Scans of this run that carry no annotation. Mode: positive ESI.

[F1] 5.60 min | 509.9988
508.367;250
507.991;672
507.496;999
498.494;402
479.246;290
449.201;285
433.945;377
429.237;350
423.326;232
422.444;290
417.250;235
333.182;247
326.184;260
307.962;262
305.082;310
303.190;297
281.203;250
267.086;285
258.132;240
255.138;255
241.137;270
233.070;340
195.119;265
178.113;340
177.112;390
170.133;262
161.120;392
147.103;550
133.085;892
117.093;772
103.078;407
89.064;345

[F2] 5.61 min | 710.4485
710.440;999
708.723;37
708.489;37
708.455;59
707.966;126
707.911;37
707.443;39
677.823;40
611.368;43
606.762;50
519.263;37
482.695;43
481.577;39
464.842;49
426.019;40
413.986;53
403.229;67
399.238;58
383.268;44
337.206;37
303.154;46
288.924;41
283.177;43
269.107;38
257.151;42
235.159;62
221.145;39
203.071;64
165.117;37
161.117;92
147.101;61
133.086;101
121.085;52
117.093;139
103.074;78
95.084;41

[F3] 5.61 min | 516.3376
514.283;504
513.346;413
508.750;435
508.029;926
507.542;624
507.507;624
502.318;388
452.218;388
441.993;521
430.489;495
427.883;388
427.842;491
419.251;560
392.211;435
379.182;400
357.272;370
354.242;487
353.121;551
331.187;409
283.891;512
275.173;577
259.193;431
252.907;542
216.135;491
213.110;413
178.116;456
177.109;474
148.103;418
147.103;586
133.090;917
131.106;870
117.090;999
104.076;370
103.078;534
101.060;538
89.062;792

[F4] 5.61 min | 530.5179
530.514;287
528.338;719
527.832;999
527.335;456
503.021;296
501.330;240
499.507;296
484.354;404
480.799;299
479.258;321
473.287;311
465.671;250
433.455;376
433.264;240
418.251;240
417.207;247
397.815;240
371.275;342
366.869;302
349.208;271
344.827;321
343.203;256
338.406;398
231.123;234
229.920;487
191.129;299
188.075;280
182.119;355
161.104;237
133.087;715
129.091;256
117.097;626
114.999;240
105.077;333
103.076;823
101.059;318

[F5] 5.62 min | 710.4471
710.442;999
708.489;124
708.429;55
707.966;92
707.434;66
707.380;47
689.018;36
685.007;36
657.373;36
623.761;30
512.753;41
505.287;33
502.829;36
489.284;32
464.295;35
455.291;36
411.464;43
403.243;40
380.145;32
353.217;34
352.132;31
282.176;41
280.167;36
277.203;33
271.157;41
225.184;30
222.150;31
209.166;41
205.140;42
161.120;76
147.097;107
139.010;33
131.103;35
117.090;73
103.079;55
87.083;36

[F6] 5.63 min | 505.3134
505.318;999
503.330;428
502.809;185
502.316;242
499.005;146
491.264;121
463.770;202
436.343;122
379.887;138
359.857;155
347.227;142
337.216;131
335.100;125
331.878;121
321.881;122
321.381;132
320.878;129
281.189;202
272.888;132
254.126;154
225.132;118
219.149;144
217.145;141
207.132;146
205.144;220
191.137;134
177.109;141
143.107;118
133.086;136
118.089;124
117.093;448
103.074;352
89.059;162

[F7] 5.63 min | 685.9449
685.943;406
683.467;387
683.294;216
677.190;179
668.092;175
654.403;206
653.417;262
570.404;181
557.341;200
538.304;214
534.800;329
502.992;171
484.778;190
481.356;175
435.843;194
432.269;173
365.102;196
338.274;189
327.213;218
326.701;233
325.222;253
323.721;206
255.124;200
243.131;198
219.003;183
205.144;179
195.118;190
191.131;194
180.094;190
177.123;282
175.139;196
172.109;224
161.117;478
133.084;352
117.092;618
103.077;999

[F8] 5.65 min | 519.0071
519.008;217
516.511;565
507.995;319
507.486;533
503.288;212
499.491;217
498.494;999
489.500;189
472.177;364
462.152;239
431.756;209
424.975;389
423.297;361
416.160;252
388.198;227
384.865;192
383.423;192
353.185;229
349.188;209
342.922;177
340.797;234
340.296;202
339.976;249
320.884;197
312.199;197
281.105;214
275.133;264
273.918;189
245.890;299
179.116;279
175.103;212
148.104;229
147.106;239
133.091;423
117.094;174
89.060;184

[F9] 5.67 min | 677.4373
675.890;488
675.396;193
644.394;387
630.763;191
570.775;191
549.330;186
529.835;191
529.305;203
519.928;214
489.762;203
475.298;207
457.006;207
373.213;193
371.251;198
334.105;203
327.190;260
291.205;216
271.152;189
249.170;184
246.142;210
204.166;223
195.097;230
191.126;214
187.131;193
184.072;219
177.102;230
161.113;232
159.104;191
157.132;253
152.114;269
147.118;304
147.098;516
135.107;191
135.042;226
117.090;999
89.068;221

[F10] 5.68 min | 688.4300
688.431;999
686.455;223
685.947;191
685.885;84
685.452;136
669.745;83
645.399;103
641.386;63
635.338;83
614.100;69
568.799;88
568.271;62
565.312;150
514.040;77
471.312;61
438.161;72
428.858;85
428.321;72
420.761;83
410.287;68
405.230;80
401.810;64
341.214;84
293.099;74
253.153;89
233.065;68
209.186;74
205.139;99
189.135;83
187.142;88
183.102;64
132.109;131
131.105;109
119.100;71
117.091;154
103.076;126

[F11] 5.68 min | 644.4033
644.405;999
642.423;49
642.373;32
642.327;56
641.965;33
641.918;195
566.302;40
563.326;41
520.344;38
478.765;36
466.770;36
461.308;47
457.285;39
442.737;36
441.080;34
417.248;38
358.672;33
320.801;37
311.201;34
297.191;47
291.183;34
285.172;35
262.130;45
258.071;38
253.160;34
227.058;33
205.143;32
191.125;40
177.111;47
175.135;70
171.031;43
161.123;61
158.087;35
149.115;36
117.091;114
101.062;64

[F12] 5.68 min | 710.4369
710.440;999
708.923;75
708.483;139
707.967;183
625.348;55
613.448;61
582.366;67
574.983;76
570.752;64
533.247;99
521.317;66
506.765;54
495.692;59
464.498;67
462.003;71
429.231;91
424.843;102
418.159;76
404.769;71
398.166;65
365.142;66
350.675;59
301.002;56
288.202;59
280.189;83
268.159;71
232.132;59
222.084;81
211.125;51
159.114;86
144.074;56
133.088;74
125.058;86
117.089;95
103.076;62
93.069;66

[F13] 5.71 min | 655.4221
653.873;295
653.375;261
605.470;244
598.753;254
577.368;244
571.374;367
563.260;395
501.778;381
495.309;350
477.291;281
451.493;299
433.249;319
345.265;343
343.203;261
309.270;306
299.188;247
279.136;254
275.181;271
260.159;271
249.171;474
243.119;261
237.221;316
233.134;271
213.111;347
202.117;254
183.095;333
175.136;323
161.115;378
147.104;384
133.087;694
131.105;268
117.089;965
103.076;999
101.063;258
99.083;295
89.061;529

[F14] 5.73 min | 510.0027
508.319;250
508.000;172
507.830;194
507.499;999
506.816;182
500.480;168
498.498;494
496.269;118
495.039;174
488.723;156
486.105;140
473.955;242
472.813;124
459.957;116
447.235;136
437.786;192
434.783;126
433.945;124
425.216;130
421.240;158
405.196;218
395.481;128
385.283;118
361.280;120
320.881;180
314.962;162
306.929;168
305.224;124
297.240;126
280.087;128
278.133;204
258.960;182
254.770;220
249.164;164
232.057;160
213.185;214

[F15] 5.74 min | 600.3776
600.375;999
598.383;112
597.897;157
597.378;58
592.339;83
572.436;41
561.698;38
556.348;56
533.323;53
529.242;47
501.325;41
493.756;49
478.305;50
472.687;48
403.240;51
402.468;51
397.219;50
391.821;46
387.216;46
371.245;65
336.025;49
325.254;45
322.850;45
317.826;46
307.842;45
297.101;38
265.135;43
252.169;41
235.152;41
205.141;105
194.120;58
177.113;53
166.093;46
133.088;114
117.094;67
104.077;40

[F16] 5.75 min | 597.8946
597.886;999
595.927;255
595.449;348
595.283;602
593.364;304
587.661;339
586.335;274
574.031;323
533.784;274
530.182;377
484.775;271
442.220;252
429.858;367
401.475;274
367.233;282
347.221;353
333.189;261
325.219;315
313.301;252
253.171;299
249.172;337
246.142;266
211.132;293
192.131;277
190.159;261
189.110;326
187.106;310
175.133;269
161.115;527
147.099;293
139.040;285
131.107;461
117.090;765
101.076;282
87.082;250
87.044;252

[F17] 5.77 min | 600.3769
600.378;999
598.405;111
597.860;69
563.375;56
562.999;60
548.132;59
526.315;57
505.321;54
505.117;54
500.974;89
488.596;62
406.174;69
404.313;59
402.261;73
401.230;87
399.247;57
391.746;92
386.893;72
375.226;108
365.220;58
357.152;81
337.224;70
333.250;62
296.193;98
271.148;53
254.168;75
226.219;64
199.089;82
165.102;82
148.104;62
147.101;62
129.094;73
101.057;56
99.987;76
87.081;70

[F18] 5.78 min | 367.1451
367.144;999
365.233;27
365.203;30
365.131;87
357.379;25
357.203;26
356.083;25
351.144;29
350.117;33
350.036;27
349.142;144
344.872;39
329.201;35
324.211;27
305.198;342
299.040;39
293.721;33
288.203;34
287.190;363
279.187;35
277.165;69
269.177;32
261.173;90
259.160;77
245.075;31
244.156;28
243.162;36
241.146;126
225.153;32
223.135;26
190.948;31

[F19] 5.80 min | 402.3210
402.320;999
386.169;178
385.181;403
385.150;115
383.099;180
369.140;180
368.149;142
367.225;195
367.149;619
342.026;262
332.845;161
319.154;127
312.687;149
312.136;175
305.203;139
300.161;185
287.183;245
284.188;43
282.280;744
282.242;312
282.190;233
281.258;949
281.203;108
277.006;159
270.253;195
269.251;146
269.179;142
264.917;175
247.952;58
246.949;221
215.177;159
173.118;120
121.104;187

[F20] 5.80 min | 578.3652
578.359;999
576.370;81
575.883;179
575.394;106
562.385;89
555.529;126
536.257;78
535.303;97
512.771;100
448.826;75
447.248;86
442.992;124
419.299;89
407.202;83
395.258;83
385.151;119
361.217;108
351.369;114
347.207;93
336.154;118
331.177;80
305.200;127
275.123;139
265.236;80
250.176;94
245.139;146
230.148;105
205.151;93
191.126;94
179.110;115
149.115;89
149.094;89
148.048;95
122.104;122
117.092;100
103.076;191

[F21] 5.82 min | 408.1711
401.122;95
397.998;88
387.153;82
386.166;173
385.156;999
383.258;86
379.288;119
369.043;136
368.158;164
367.147;869
347.227;99
344.195;145
337.328;118
333.203;100
321.165;149
305.195;147
303.163;243
302.945;91
298.210;130
288.194;90
287.193;278
285.178;117
283.021;113
282.158;87
245.990;84
244.921;84
244.161;128
241.142;165
238.170;125
238.133;92
225.154;83
225.125;130
224.998;184
223.938;82
191.015;105
136.074;83

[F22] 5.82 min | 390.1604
386.227;200
386.166;290
385.245;180
385.152;507
376.902;154
368.150;211
367.179;277
367.145;999
353.369;173
350.162;204
349.116;165
326.864;149
319.117;156
311.194;156
306.204;397
305.156;185
291.177;163
288.190;220
270.248;369
269.248;946
269.188;162
265.165;145
263.157;167
263.081;217
259.158;160
254.248;235
243.162;252
243.121;204
241.145;160
228.165;145
223.133;213
205.922;303
192.872;266
135.082;193
134.998;180
121.099;171

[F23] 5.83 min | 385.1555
385.156;999
383.322;52
383.277;41
376.188;62
375.209;43
368.152;153
367.329;80
367.282;39
367.146;533
356.192;36
350.923;42
349.140;85
336.915;42
335.209;46
333.260;56
307.207;38
306.201;52
305.208;128
303.215;47
290.115;46
287.191;494
279.181;75
276.142;37
270.180;42
269.176;54
263.180;37
261.169;54
243.163;178
242.156;39
241.148;113
238.138;65
227.053;51
225.155;139
223.135;32
212.068;47
111.080;45

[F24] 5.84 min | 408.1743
406.139;212
390.259;222
387.145;222
386.028;324
385.162;993
383.111;180
375.027;424
374.853;296
372.868;151
369.182;183
367.148;999
364.869;148
360.223;206
349.130;299
341.084;199
331.325;209
323.203;132
312.918;173
305.202;228
297.295;353
295.155;180
289.187;161
288.185;263
287.194;250
279.179;212
277.219;235
243.167;276
242.942;215
241.147;202
241.081;324
227.188;305
225.154;308
225.006;228
212.067;225
182.075;283
125.958;196

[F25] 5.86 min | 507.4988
505.982;999
503.112;333
498.504;481
489.530;322
488.802;370
463.247;423
446.848;344
434.410;354
421.219;407
419.255;359
413.935;359
405.256;745
386.305;417
368.873;307
353.196;312
347.134;291
345.164;465
342.921;264
337.263;492
330.962;270
314.204;291
305.101;354
303.162;349
278.178;296
268.920;444
264.888;703
254.969;291
213.106;444
207.069;486
196.009;280
189.082;407
163.146;439
161.118;566
135.116;449
133.086;841
95.019;513

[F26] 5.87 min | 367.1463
367.142;999
365.322;256
365.272;205
365.135;220
356.145;161
352.406;236
348.838;260
327.153;244
305.203;330
300.886;201
280.923;287
278.035;110
270.886;244
262.175;338
261.175;657
261.082;303
245.067;334
243.131;75
235.059;189
193.131;236
187.102;256
166.930;338
154.959;193
136.925;291
95.084;319

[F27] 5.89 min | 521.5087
519.357;231
517.006;173
516.504;247
510.004;173
508.501;177
508.011;153
507.654;229
507.494;999
498.988;171
489.471;236
486.802;198
478.957;189
473.272;157
473.233;215
469.322;193
469.244;229
459.246;150
452.194;155
451.510;211
391.147;166
387.158;263
352.793;198
335.226;157
328.216;193
320.908;173
250.916;229
235.145;173
226.025;193
215.068;209
177.120;287
173.078;209
161.109;184
142.091;330
115.074;166
99.118;267
83.049;227

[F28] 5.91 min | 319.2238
319.222;999
317.287;143
317.220;62
311.117;13
308.901;53
301.202;66
301.131;94
296.868;72
270.925;77
269.924;103
267.135;28
263.879;54
260.913;21
256.235;84
254.254;77
246.904;73
241.944;113
233.176;20
232.923;123
230.932;137
224.942;60
214.929;71
194.900;62
175.082;68
123.080;55
113.131;75

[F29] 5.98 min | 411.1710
411.170;999
406.899;25
402.165;30
401.088;25
395.188;43
394.163;38
393.164;185
373.718;26
350.226;25
349.225;99
334.199;32
332.236;30
331.214;354
329.195;24
324.769;24
314.203;46
313.211;66
306.205;26
305.203;71
287.187;190
279.177;45
277.237;24
277.168;35
261.175;60
259.157;58
257.140;27
245.163;26
244.167;64
243.159;73
241.146;98
239.131;22
225.157;57
205.041;28
200.032;22
195.105;25
160.987;27

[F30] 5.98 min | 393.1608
393.160;192
391.210;136
382.773;40
378.198;372
377.211;190
375.834;42
375.120;144
370.191;215
343.265;167
337.208;190
334.261;125
332.252;190
331.212;393
331.168;155
313.205;240
311.186;109
308.998;115
298.247;171
297.240;999
296.156;138
287.194;232
279.192;148
277.164;153
273.256;232
261.178;167
261.162;119
259.093;150
252.904;173
243.264;176
241.149;144
233.081;46
227.063;272
209.052;90
205.196;196
184.067;169
116.985;176

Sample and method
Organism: Homo sapiens
Mass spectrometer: maXis
Study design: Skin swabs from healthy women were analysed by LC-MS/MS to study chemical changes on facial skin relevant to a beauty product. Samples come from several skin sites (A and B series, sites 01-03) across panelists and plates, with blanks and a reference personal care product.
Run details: clinical group: healthy; method: C18 reverse phase, ESI positive, maXis; extract: ethanol-water 1:1; material: facial skin swab
Data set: Shiseido skin samples
